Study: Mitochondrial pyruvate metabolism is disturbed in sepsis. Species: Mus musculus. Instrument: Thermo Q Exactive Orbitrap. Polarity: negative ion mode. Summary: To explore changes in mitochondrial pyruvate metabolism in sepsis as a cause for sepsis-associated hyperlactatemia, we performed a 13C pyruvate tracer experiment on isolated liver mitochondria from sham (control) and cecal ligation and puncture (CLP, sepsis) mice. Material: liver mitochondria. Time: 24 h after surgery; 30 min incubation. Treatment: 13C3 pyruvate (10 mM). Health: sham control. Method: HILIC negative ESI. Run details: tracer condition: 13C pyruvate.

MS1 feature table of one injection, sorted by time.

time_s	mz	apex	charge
540	204.047	1.8e6	-
540	94.039	1.1e6	-
540	256.040	8.2e5	-
540	116.035	6.5e5	-
540	138.077	5.5e5	-
540	180.952	4.9e5	-
540	235.923	4.8e5	-
541	138.074	1.9e6	-
541	351.247	5.3e5	-
542	177.012	1.4e6	-
542	234.045	4.7e5	-
543	202.032	1.9e6	-
543	218.063	1.5e6	-
543	190.032	7.4e5	-
543	129.039	6.1e5	-
543	144.045	5.1e5	-
543	137.068	4.7e5	-
544	203.082	2.3e6	-
545	128.035	1.0e7	-
545	92.036	9.6e5	-
545	115.921	1.4e7	-
545	171.027	1.2e6	-
547	245.113	4.2e6	1
548	186.077	6.5e5	-
548	105.046	4.8e5	-
549	87.009	1.5e7	-
549	158.046	6.3e5	-
550	115.921	1.5e7	-
550	402.132	5.7e5	-
551	264.108	1.2e7	1
551	105.019	8.3e5	-
551	286.089	1.5e6	-
551	105.047	1.4e6	-
553	100.040	4.8e5	-
554	155.002	1.1e7	-
554	229.011	6.7e6	1
554	105.047	2.9e6	-
554	341.106	1.7e6	-
554	172.958	1.2e6	-
554	234.871	5.5e5	-
554	346.294	5.2e5	-
555	401.128	3.5e6	-
557	170.082	1.8e6	-
557	159.102	1.5e6	-
557	188.092	1.4e6	-
557	249.054	1.2e6	-
557	139.037	6.5e5	-
557	274.128	6.3e5	-
557	238.869	6.2e5	-
557	136.991	6.2e5	-
558	117.056	5.1e6	-
558	223.019	1.8e6	-
558	234.134	1.3e6	-
558	206.967	6.8e5	-
558	289.032	7.7e5	-
558	300.038	7.3e5	-
559	99.009	1.8e6	-
559	302.232	1.5e6	-
559	159.894	8.3e5	-
559	86.061	6.1e5	-
559	345.273	5.4e5	-
559	199.058	4.7e5	-
561	145.062	1.1e6	-
562	185.043	4.0e6	1
562	169.017	1.7e6	-
562	156.895	8.3e5	-
562	240.870	7.9e5	-
565	237.870	5.5e5	-
565	75.009	1.1e7	1
565	122.025	5.0e6	1
566	119.035	6.8e6	-
566	161.045	4.6e6	-
566	131.035	3.5e6	1
566	113.024	2.8e6	-
566	145.050	2.5e6	-
566	99.009	1.9e6	-
566	157.012	8.2e5	-
566	222.994	7.2e5	-
566	100.004	6.5e5	-
566	147.030	5.9e5	-
566	110.025	5.4e5	-
566	99.045	5.1e5	-
566	109.029	4.6e5	-
567	164.895	5.3e5	-
569	259.021	4.8e6	-
569	233.082	1.1e6	-
569	217.051	1.0e6	-
569	223.991	5.8e5	-
569	203.041	5.8e5	-
569	192.031	5.7e5	-
569	227.012	5.1e5	-
569	306.065	4.9e5	-
569	231.075	5.2e5	-
570	189.056	5.5e6	-
570	121.029	3.4e6	-
570	187.049	3.4e6	-
570	235.089	7.1e5	-
570	307.078	1.1e7	-
570	213.037	8.5e5	-
570	215.044	6.4e5	-
570	237.095	5.7e5	-
572	171.006	3.3e6	-
573	162.893	1.3e6	-
574	306.082	8.4e5	-
574	309.074	6.1e5	-
574	306.065	8.9e5	-
574	506.273	4.8e5	-
575	134.894	1.6e6	-
575	404.052	1.1e6	-
575	362.992	1.0e6	-
575	306.084	9.8e5	-
575	541.306	6.7e5	1
575	272.088	1.4e6	1
575	307.073	8.3e5	-
575	361.994	6.7e5	-
575	410.060	5.6e5	-
575	102.028	5.0e5	-
576	426.033	4.7e5	-
577	328.056	1.2e7	1
577	505.269	1.8e6	-
577	613.160	1.3e6	1
577	360.121	1.2e6	1
577	635.141	7.6e5	-
577	432.046	7.3e5	-
577	307.072	8.7e5	-
577	304.059	7.5e5	-
577	228.160	5.7e5	-
577	338.064	5.7e5	-
578	138.067	1.0e7	-
578	197.006	6.8e5	-
578	137.064	4.7e5	-
579	155.002	9.8e6	-
579	130.944	8.6e6	-
579	99.009	1.8e6	-
579	161.913	1.3e6	-
579	235.108	1.2e6	-
579	143.991	1.2e6	-
579	138.067	1.1e7	-
579	101.024	1.0e7	-
579	169.012	2.9e6	-
579	116.921	2.3e6	-
579	99.926	2.2e6	-
579	168.066	8.3e5	-
579	142.051	7.6e5	-
579	214.181	6.9e5	-
579	117.919	6.2e5	-
579	158.893	5.0e5	-
580	132.923	2.2e6	-
580	171.030	1.0e6	-
580	131.944	1.0e6	-
580	113.926	9.6e5	-
580	171.986	8.1e5	-
580	204.903	6.7e5	-
580	202.903	4.7e5	-
582	300.047	1.3e6	-
583	100.933	5.6e6	-
584	94.981	4.9e6	-
585	101.934	6.4e5	-
585	288.119	2.1e6	1
585	192.988	1.5e6	-
585	161.894	5.1e5	-
586	89.015	1.3e6	-
586	108.996	1.2e6	-
586	160.892	9.6e5	-
586	352.156	8.1e5	-
586	160.061	6.1e5	-
586	142.048	5.0e5	-
587	220.982	5.3e5	-
589	265.118	1.5e6	-
589	150.067	1.3e6	-
589	147.057	1.3e6	-
589	170.042	6.5e5	-
589	200.016	4.1e6	-
589	151.071	2.2e6	-
589	216.047	1.5e6	-
589	254.024	6.8e5	-
590	105.038	3.7e6	-
590	103.031	2.5e6	1
590	173.052	6.8e5	-
590	173.056	6.1e5	-
590	149.064	1.5e6	-
590	188.016	6.7e5	-
591	172.022	1.0e7	-
591	174.996	2.5e6	-
591	209.977	1.3e6	-
591	147.977	8.9e5	-
591	365.153	6.3e5	-
592	285.028	7.7e5	-
592	432.134	2.7e6	1
592	223.993	2.4e6	-
592	265.979	1.6e6	-
592	266.977	9.7e5	-
592	349.231	8.3e5	-
592	352.206	7.2e5	-
592	377.226	5.4e5	-
593	115.921	1.4e7	-
593	186.006	2.2e6	-
593	267.975	6.1e5	-
593	130.051	6.3e5	-
593	205.959	4.7e5	-
594	316.033	2.2e6	-
594	298.979	5.2e5	-
595	202.011	2.3e6	-
596	265.138	6.8e5	-
596	205.030	5.3e5	-
596	380.236	6.8e6	1
596	202.023	2.2e6	-
596	187.995	1.6e6	-
596	296.984	1.4e6	-
596	328.986	1.1e6	-
596	327.988	1.0e6	-
596	219.000	8.6e5	-
596	432.268	5.7e5	-
597	108.029	9.6e6	-
597	297.982	8.4e5	-
601	181.045	4.4e6	-
603	161.045	3.7e6	-
604	90.027	1.3e6	-
605	90.020	4.4e6	-
605	122.045	3.7e6	-
605	89.996	1.1e6	-
605	110.985	1.9e6	-
606	181.045	7.0e6	-
606	161.045	4.6e6	-
606	217.065	3.7e6	-
609	181.045	7.7e6	-
609	147.030	4.9e5	-
611	115.921	1.0e7	-
611	181.045	1.0e7	1
611	212.074	8.0e6	1
611	122.045	7.2e6	-
611	119.035	6.2e6	-
611	122.025	5.5e6	-
611	131.035	4.7e6	-
611	204.087	4.6e6	-
611	138.067	4.5e6	-
611	133.050	4.4e6	-
611	145.050	3.7e6	-
611	121.029	3.6e6	-
611	174.996	2.8e6	-
611	231.081	2.4e6	-
611	189.944	1.8e6	-
611	221.037	1.6e6	-
611	136.040	1.2e6	-
611	169.062	1.2e6	-
611	270.081	9.0e5	-
611	398.247	9.0e5	-
611	137.024	8.3e5	-
611	171.102	7.9e5	-
611	176.940	7.6e5	-
611	144.006	7.6e5	-
611	179.035	6.5e5	-
611	252.071	6.3e5	-
611	295.992	6.1e5	-
611	174.019	6.0e5	-
611	207.954	5.7e5	-
611	184.007	5.6e5	-
612	199.055	1.3e7	-
612	89.024	2.9e6	-
612	145.050	2.0e6	-
612	198.052	6.4e5	-
613	259.021	9.8e5	-
615	181.045	8.6e6	-
615	217.065	6.5e6	-
615	239.047	6.6e5	-
616	145.050	2.5e6	1
616	273.037	1.0e6	-
616	221.969	8.0e5	-
616	180.041	5.4e5	-
617	138.067	7.9e6	-
617	213.078	4.8e5	-
618	92.023	9.5e6	-
618	101.024	4.3e6	-
618	89.024	3.3e6	-
618	107.026	9.7e5	-
618	89.770	5.4e5	-
618	90.268	5.1e5	-
618	217.065	5.8e6	-
619	662.101	1.2e6	-
621	138.067	1.4e7	-
621	217.065	4.5e6	-
624	212.074	6.1e6	-
626	101.024	4.7e6	-
627	181.045	4.9e6	1
627	91.023	8.5e5	-
627	404.103	5.0e5	1
628	89.996	9.3e5	-
628	90.010	8.5e5	-
628	89.903	7.3e5	-
629	146.966	1.6e6	-
629	90.135	6.7e5	-
629	204.087	4.9e6	-
629	90.135	4.7e5	-
630	90.042	7.1e5	-
630	213.078	6.5e5	-
631	90.010	1.2e6	-
631	90.041	9.4e5	-
631	147.030	5.0e5	-
632	137.064	1.1e6	-
632	340.116	5.2e5	-
632	90.042	6.5e5	-
634	368.147	8.6e5	-
635	89.016	1.4e7	-
636	115.921	1.2e7	-
636	296.984	6.5e5	-
636	364.241	5.9e5	-
637	316.033	1.9e6	-
637	277.121	6.8e5	-
637	249.144	5.1e5	-
638	89.016	1.1e7	-
638	265.138	9.5e5	-
638	229.011	2.2e6	-
638	186.006	1.9e6	-
638	265.980	7.0e5	-
638	349.231	5.6e5	-
639	432.134	1.9e6	-
639	352.206	6.2e5	-
639	349.158	5.1e5	-
641	174.996	3.4e6	-
641	103.040	1.5e7	-
641	141.017	1.3e7	-
641	172.022	1.1e7	1
643	285.029	7.2e5	-
644	138.067	6.9e6	-
644	172.022	1.1e7	-
644	234.975	2.8e6	-
644	254.024	7.5e5	-
644	188.016	5.8e5	-
644	204.903	5.6e5	-
645	200.016	6.2e6	1
645	216.047	1.5e6	-
645	170.042	5.0e5	-
645	99.009	1.5e6	-
645	193.082	8.1e5	-
646	155.002	5.5e6	-
647	101.024	1.0e7	-
648	172.022	9.2e6	-
648	161.894	4.7e5	-
651	159.894	7.3e5	-
651	205.071	1.2e6	-
651	161.913	1.2e6	-
651	171.030	5.4e5	-
651	164.895	4.6e5	-
652	96.970	5.6e6	-
652	318.227	1.3e6	1
652	236.970	1.1e6	-
652	78.959	1.1e6	-
652	235.973	1.7e6	-
652	201.025	9.6e5	-
652	341.107	8.9e5	-
652	146.046	8.1e5	-
652	147.030	5.5e5	-
653	401.128	1.8e6	-
653	169.050	4.9e5	-
653	185.043	1.8e6	-
653	208.064	8.7e5	-
654	155.002	6.7e6	-
655	145.062	8.3e5	-
656	143.991	9.9e5	-
657	117.056	5.5e6	-
657	151.071	2.6e6	-
657	148.061	1.4e6	-
657	149.064	1.3e6	-
657	150.067	1.3e6	-
657	162.893	1.1e6	-
657	156.991	4.7e5	-
658	171.986	9.5e5	-
660	197.006	1.3e6	-
661	136.061	8.3e5	-
664	104.043	1.0e6	1
664	101.024	1.4e7	-
664	89.024	5.4e6	-
664	122.025	4.5e6	-
664	89.043	2.1e6	-
664	136.052	1.8e6	-
664	194.095	6.2e5	-
664	98.025	5.2e5	-
666	91.058	1.3e6	-
668	156.895	6.7e5	-
669	72.993	1.0e6	-
670	101.024	1.5e7	-
670	169.012	3.8e6	-
670	405.030	5.8e5	-
671	302.232	1.0e6	-
674	212.074	6.7e6	-
675	130.944	1.1e7	-
675	86.061	6.7e5	-
677	234.134	1.6e6	-
678	245.113	2.3e6	1
679	204.087	1.4e7	-
679	87.045	9.5e6	-
679	155.002	7.9e6	-
679	115.040	4.6e6	-
681	116.927	6.6e5	-
681	89.024	4.9e6	-
686	204.087	1.5e7	1
686	100.040	4.8e5	-
686	127.001	1.8e6	-
686	158.046	1.1e6	-
686	155.035	5.3e5	-
